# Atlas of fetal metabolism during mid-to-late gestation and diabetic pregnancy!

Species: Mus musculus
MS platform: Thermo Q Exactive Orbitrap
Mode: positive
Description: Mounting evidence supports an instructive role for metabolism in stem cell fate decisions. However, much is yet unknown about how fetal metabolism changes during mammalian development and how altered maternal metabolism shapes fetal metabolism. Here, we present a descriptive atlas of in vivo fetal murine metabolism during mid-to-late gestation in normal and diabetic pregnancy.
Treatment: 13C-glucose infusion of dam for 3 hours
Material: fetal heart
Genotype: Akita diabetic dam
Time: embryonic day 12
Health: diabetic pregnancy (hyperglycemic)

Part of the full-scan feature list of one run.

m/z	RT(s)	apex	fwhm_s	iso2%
255.2309	1038	5.2e3	44	-
223.0496	1038	5.0e3	27	-
213.1839	1038	5.0e3	20	-
234.0891	1038	4.8e3	27	-
118.0504	1038	4.7e3	44	-
189.1225	1038	4.4e3	20	-
272.2572	1038	4.0e3	27	-
96.9575	1041	1.4e4	321	-
212.1798	1041	1.3e4	41	-
112.0757	1041	6.2e3	292	-
321.9113	1041	5.3e3	48	-
378.8731	1041	5.0e3	34	-
536.1627	1041	4.9e3	61	-
154.0857	1041	4.5e3	34	-
182.1169	1041	4.0e3	30	-
203.9551	1044	4.0e4	295	-
140.9967	1044	7.3e3	153	-
384.9039	1044	6.5e3	151	-
278.9269	1044	6.5e3	92	-
219.9821	1048	3.7e4	219	-
296.9249	1048	2.2e4	188	-
161.9983	1048	8.2e3	278	-
343.8935	1048	4.7e3	24	-
218.9479	1051	3.4e4	85	-
212.1170	1051	1.8e4	30	-
340.9144	1051	1.6e4	178	-
395.9968	1051	8.4e3	81	-
300.9094	1051	6.8e3	31	-
244.9016	1051	6.3e3	37	-
224.9404	1051	5.6e3	34	-
215.0756	1054	1.1e4	325	-
260.9110	1054	8.8e3	133	-
380.0196	1054	6.0e3	157	-
162.9285	1058	4.2e4	288	-
142.0051	1058	2.7e4	191	-
212.1736	1058	2.6e4	34	-
158.1706	1058	8.8e3	57	-
78.9561	1058	7.1e3	102	-
284.8663	1058	5.1e3	30	-
362.8963	1061	1.6e4	71	-
262.9374	1061	1.2e4	61	-
264.9326	1061	1.2e4	44	-
306.9273	1061	9.6e3	88	-
218.8947	1061	9.4e3	281	-
214.9384	1061	8.2e3	95	-
200.9502	1061	8.0e3	78	-
162.0448	1061	6.4e3	102	-
334.0473	1061	6.3e3	78	-
255.0681	1061	6.1e3	37	-
281.9443	1061	5.5e3	61	-
314.1779	1061	4.7e3	17	-
193.1428	1061	4.2e3	44	-
144.9270	1065	6.5e4	68	-
256.0580	1065	6.1e4	302	-
120.9721	1065	4.4e4	292	-
136.9494	1065	2.2e4	247	-
198.9611	1065	1.1e4	140	-
153.0502	1065	5.5e3	258	-
164.9200	1065	5.1e3	34	-
304.9249	1065	5.1e3	14	-
139.0750	1065	4.8e3	102	-
331.0008	1065	4.4e3	20	-
186.9435	1068	8.4e4	54	14
164.9295	1068	4.9e4	58	-
406.8858	1068	1.3e4	78	-
120.0235	1068	1.1e4	205	-
180.1466	1068	1.0e4	44	-
188.0266	1068	8.0e3	51	-
266.9215	1068	5.9e3	30	-
159.1011	1068	5.6e3	74	-
111.0805	1068	5.4e3	24	-
384.8782	1068	5.3e3	24	-
202.9210	1071	9.9e4	51	-
140.9710	1071	7.0e4	58	-
212.1049	1071	4.6e4	37	-
296.0502	1071	3.0e4	47	-
184.9194	1071	3.0e4	34	-
228.9501	1071	3.0e4	51	-
184.9607	1071	2.2e4	58	-
340.0398	1071	2.1e4	51	-
202.1545	1071	1.7e4	65	-
328.9090	1071	1.3e4	41	-
280.9103	1071	1.2e4	41	-
369.2513	1071	1.1e4	37	-
204.9220	1071	1.1e4	34	-
284.9193	1071	1.1e4	41	-
252.0242	1071	9.4e3	44	-
306.9012	1071	8.8e3	27	-
190.1434	1071	6.6e3	261	-
294.9217	1071	5.8e3	31	-
226.9356	1075	7.2e4	41	14
268.8923	1075	6.7e4	41	-
484.8934	1075	6.5e4	24	-
292.9070	1075	5.7e4	24	14
206.9428	1075	5.6e4	37	-
180.9634	1075	4.1e4	37	-
308.8845	1075	4.1e4	27	-
250.9322	1075	3.5e4	37	-
362.0216	1075	2.8e4	30	-
374.8557	1075	2.5e4	24	-
226.9035	1075	2.2e4	27	-
402.0141	1075	2.0e4	24	-
186.9113	1075	1.9e4	44	-
414.8481	1075	1.8e4	24	-
424.0218	1075	1.3e4	30	-
158.2174	1075	1.2e4	75	-
158.1446	1075	1.1e4	27	-
158.1121	1075	9.4e3	68	-
290.8830	1075	9.1e3	17	-
312.8909	1075	8.6e3	20	-
352.8739	1075	7.9e3	20	-
334.8725	1075	7.6e3	27	-
378.9034	1075	6.9e3	14	-
88.0581	1075	5.9e3	225	-
396.8730	1075	5.1e3	14	-
187.1324	1075	5.1e3	68	-
358.8786	1078	3.3e4	24	-
312.9060	1078	3.1e4	20	-
398.8711	1078	2.4e4	24	-
464.8429	1078	2.4e4	20	-
356.8959	1078	2.2e4	24	-
286.9271	1078	1.9e4	20	-
158.1863	1078	1.6e4	41	-
530.8129	1078	1.6e4	14	-
266.8959	1078	1.1e4	31	-
546.7908	1078	1.1e4	17	-
440.8773	1078	8.6e3	17	-
422.8640	1078	8.4e3	85	-
480.8192	1078	8.2e3	17	-
118.1003	1078	6.8e3	381	-
378.8777	1082	2.3e4	20	-
444.8493	1082	1.7e4	17	-
506.8496	1082	1.1e4	14	-
158.1593	1082	1.0e4	44	-
484.8413	1082	7.1e3	14	-
159.1619	1085	2.0e4	64	-
141.1381	1085	1.1e4	65	-
562.8145	1085	5.8e3	14	-
158.1715	1088	1.2e4	34	-
531.8146	1088	6.9e3	14	-
89.1076	1095	8.7e4	239	-
674.8358	1095	7.8e4	31	-
559.8539	1095	2.5e4	31	-
782.7726	1095	2.0e4	37	-
623.8259	1095	1.2e4	27	-
158.1874	1095	1.1e4	34	-
528.8534	1095	1.1e4	31	-
802.7802	1095	1.0e4	20	-
800.8090	1098	1.5e5	34	-
884.7914	1098	1.1e5	34	-
758.8179	1098	7.2e4	31	-
842.8002	1098	6.8e4	31	-
128.9683	1098	6.1e4	14	-
727.8176	1098	5.0e4	31	-
906.7728	1098	4.5e4	34	-
811.8002	1098	4.4e4	31	-
853.7909	1098	4.4e4	31	-
789.8180	1098	3.8e4	31	-
937.7736	1098	3.6e4	27	-
261.1200	1098	3.2e4	319	-
780.7995	1098	3.0e4	31	-
696.8178	1098	3.0e4	31	-
831.8090	1098	2.9e4	31	-
128.9340	1098	2.4e4	17	-
915.7913	1098	2.3e4	27	-
760.7908	1098	2.3e4	34	-
216.0657	1098	2.3e4	58	-
72.0813	1098	2.2e4	260	-
948.7625	1098	2.1e4	24	-
990.7556	1098	2.0e4	34	-
636.7905	1098	1.9e4	34	-
405.1979	1098	1.8e4	44	-
833.7798	1098	1.7e4	27	-
801.3105	1098	1.5e4	27	-
770.3101	1098	1.5e4	27	-
791.7908	1098	1.4e4	27	-
917.7634	1098	1.4e4	27	-
885.2917	1098	1.4e4	27	-
812.3011	1098	1.3e4	27	-
854.2917	1098	1.2e4	24	-
804.7536	1098	1.1e4	34	-
969.2744	1098	1.1e4	24	-
896.2820	1098	1.0e4	20	-
658.7705	1098	1.0e4	27	-
497.8534	1098	9.8e3	17	-
938.2733	1098	9.3e3	24	-
252.0242	1098	8.7e3	17	-
165.0115	1098	8.1e3	31	-
602.3466	1098	8.0e3	24	-
447.3448	1098	6.4e3	270	-
886.7619	1098	6.2e3	17	-
81.0173	1098	5.8e3	41	-
632.8449	1102	1.8e5	34	-
716.8268	1102	1.7e5	34	-
486.8628	1102	1.5e5	34	-
380.8730	1102	1.4e5	34	-
570.8448	1102	1.1e5	34	-
446.8444	1102	1.0e5	34	-
654.8267	1102	9.4e4	34	-
694.8450	1102	9.3e4	34	-
128.9368	1102	8.9e4	24	-
128.9918	1102	7.8e4	17	-
105.0424	1102	6.8e4	24	-
116.0817	1102	6.5e4	44	-
968.7736	1102	6.4e4	34	-
705.8357	1102	6.1e4	31	-
738.8087	1102	6.0e4	34	-
778.8270	1102	5.8e4	34	-
685.8268	1102	5.5e4	27	-
663.8449	1102	5.2e4	34	-
621.8540	1102	4.9e4	34	-
926.7828	1102	4.9e4	27	-
822.7908	1102	4.9e4	34	-
590.8539	1102	4.6e4	34	-
747.8268	1102	4.5e4	31	-
212.0322	1102	4.4e4	24	-
128.9156	1102	4.4e4	21	-
643.8356	1102	4.3e4	31	-
592.8263	1102	4.2e4	37	-
168.9379	1102	4.2e4	24	-
552.8085	1102	4.0e4	34	-
895.7822	1102	3.7e4	27	-
486.8366	1102	3.6e4	34	-
614.8088	1102	3.5e4	34	-
168.9394	1102	3.5e4	21	-
530.8274	1102	3.5e4	34	-
168.9708	1102	3.5e4	21	-
169.0036	1102	2.9e4	24	-
873.8005	1102	2.8e4	34	-
979.7646	1102	2.8e4	27	-
946.7915	1102	2.8e4	27	-
862.8093	1102	2.5e4	34	-
128.9324	1102	2.4e4	24	-
104.0083	1102	2.3e4	24	-
612.8353	1102	2.2e4	34	-
843.3010	1102	2.2e4	27	-
186.9559	1102	2.1e4	17	-
128.9732	1102	2.0e4	21	-
166.9743	1102	1.9e4	31	-
211.9511	1102	1.8e4	17	-
234.9046	1102	1.7e4	24	-
128.9453	1102	1.7e4	27	-
717.3284	1102	1.6e4	27	-
707.8083	1102	1.5e4	31	-
314.9011	1102	1.4e4	21	-
633.3469	1102	1.3e4	27	-
875.7727	1102	1.3e4	24	-
581.8355	1102	1.3e4	31	-
720.7730	1102	1.3e4	37	-
592.7993	1102	1.3e4	31	-
168.9365	1102	1.2e4	31	-
718.7996	1102	1.2e4	17	-
128.9436	1102	1.2e4	21	-
234.9071	1102	1.1e4	17	-
168.9162	1102	1.1e4	13	-
168.9754	1102	8.5e3	17	-
70.3157	1102	8.2e3	24	-
115.1229	1102	7.8e3	44	-
644.3373	1102	7.8e3	24	-
219.0983	1102	7.5e3	24	-
84.0811	1102	7.3e3	85	-
548.8630	1105	1.8e5	34	-
464.8809	1105	1.6e5	27	-
424.8627	1105	1.3e5	34	-
610.8631	1105	1.2e5	31	-
442.8990	1105	1.1e5	24	-
208.9378	1105	1.0e5	24	-
147.9976	1105	6.8e4	24	-
676.8086	1105	5.7e4	34	-
508.8448	1105	5.5e4	34	-
769.8089	1105	5.4e4	27	-
601.8448	1105	3.9e4	31	-
579.8630	1105	3.6e4	31	-
698.7907	1105	3.5e4	37	-
864.7810	1105	2.9e4	27	-
928.7545	1105	1.9e4	27	-
927.2834	1105	1.7e4	24	-
759.3195	1105	1.7e4	27	-
844.7719	1105	1.6e4	31	-
706.3373	1105	1.6e4	24	-
665.8177	1105	1.5e4	31	-
675.3370	1105	1.5e4	31	-
257.0983	1105	1.4e4	38	-
748.3282	1105	1.4e4	24	-
517.8629	1105	1.3e4	34	-
143.9843	1105	1.2e4	38	-
790.3193	1105	1.1e4	24	-
728.3190	1105	1.1e4	24	-
145.9795	1105	9.8e3	21	-
959.7556	1105	9.0e3	20	-
832.3097	1105	8.3e3	24	-
115.0946	1105	7.9e3	262	-
79.6469	1105	7.8e3	20	-
127.0752	1105	6.5e3	21	-
215.0758	1105	6.0e3	21	-
128.9675	1109	3.0e4	14	-
128.9610	1109	1.4e4	24	-
591.3549	1109	9.3e3	27	-
724.8134	1112	1.8e4	14	-
640.8317	1112	1.7e4	14	-
766.8045	1112	1.7e4	14	-
861.7771	1112	1.3e4	14	-
732.8005	1116	3.3e4	14	-
816.7828	1116	2.9e4	14	-
682.8225	1116	2.6e4	14	-
250.8906	1119	2.2e5	21	-
312.8906	1119	1.2e5	21	-
334.8724	1119	9.6e4	21	-
290.8829	1119	9.4e4	21	-
396.8726	1119	5.9e4	21	-
542.8548	1119	5.4e4	17	-
356.8542	1119	4.8e4	21	-
648.8183	1119	3.7e4	17	-
374.8907	1119	3.5e4	21	-
418.8546	1119	3.5e4	14	-
152.9717	1119	3.4e4	28	-
564.8366	1119	3.4e4	17	-
396.8467	1119	2.9e4	17	-
502.8363	1119	2.8e4	14	-
480.8547	1119	2.8e4	17	-
268.9011	1119	2.7e4	28	-
440.8365	1119	2.2e4	14	-
626.8367	1119	2.1e4	17	-
586.8181	1119	2.0e4	14	-
710.8187	1119	1.7e4	14	-
192.9642	1119	1.6e4	21	-
458.8725	1119	1.6e4	17	-
84.9115	1119	1.4e4	31	-
112.9797	1123	7.3e4	31	-
228.9089	1123	6.2e4	28	-
290.9088	1123	6.0e4	28	-
186.9175	1123	4.3e4	31	-
558.8287	1123	4.2e4	17	-
580.8107	1123	3.2e4	14	-
144.9458	1123	2.2e4	21	-
144.9210	1123	2.1e4	31	-
434.8286	1123	2.0e4	14	-
496.8285	1123	1.6e4	21	-
252.8889	1123	1.6e4	17	-
474.8466	1123	1.6e4	17	-
412.8208	1123	1.5e4	14	-
228.0058	1123	1.3e4	41	-
212.0737	1123	1.1e4	65	-
328.8645	1126	8.8e4	24	-
306.8569	1126	6.3e4	28	-
350.8464	1126	5.7e4	21	-
574.8027	1126	4.1e4	21	-
412.8466	1126	3.8e4	17	-
596.7845	1126	3.0e4	17	-
372.8282	1126	3.0e4	24	-
680.7661	1126	2.3e4	14	-
330.8621	1126	1.3e4	27	-
428.7952	1126	1.2e4	27	-
266.8645	1130	1.9e5	24	-
612.7585	1130	3.2e4	24	-
390.8647	1130	2.4e4	24	-
268.8626	1130	2.4e4	24	-
388.8022	1130	2.3e4	38	-
696.7404	1130	2.2e4	17	-
124.9434	1130	1.9e4	34	-
796.6961	1130	1.7e4	21	-
450.8022	1130	1.6e4	21	-
512.8030	1130	1.5e4	24	-
144.9223	1130	1.3e4	21	-
550.7586	1130	1.3e4	21	-
674.7575	1130	1.3e4	17	-
896.6514	1130	1.2e4	21	-
472.7845	1130	1.2e4	27	-
430.8183	1130	1.1e4	21	-
308.8549	1130	9.6e3	38	-
408.8367	1130	9.1e3	14	-
78.9484	1130	8.5e3	24	-
144.9346	1130	6.9e3	17	-
153.0905	1130	5.8e3	31	-
122.9453	1133	2.0e5	31	-
344.8385	1133	1.1e5	27	-
306.8827	1133	8.1e4	24	-
80.9541	1133	6.2e4	31	-
366.8204	1133	4.9e4	27	-
590.7766	1133	4.5e4	27	-
428.8205	1133	4.3e4	27	-
224.9117	1133	4.2e4	38	-
628.7322	1133	3.6e4	34	37
406.8388	1133	3.1e4	27	-
160.9223	1133	2.6e4	28	-
160.9556	1133	2.4e4	24	-
528.7767	1133	2.2e4	28	-
728.6883	1133	2.2e4	45	-
712.7140	1133	2.2e4	24	-
144.9728	1133	1.8e4	31	-
490.8206	1133	1.8e4	24	-
466.7763	1133	1.5e4	38	-
592.7746	1133	1.5e4	24	-
812.6700	1133	1.4e4	31	-
650.7136	1133	1.1e4	48	-
308.8806	1133	1.1e4	24	-
368.8182	1133	1.0e4	31	-
678.7079	1133	9.1e3	31	-
734.6960	1133	9.0e3	21	-
273.0724	1133	9.0e3	31	-
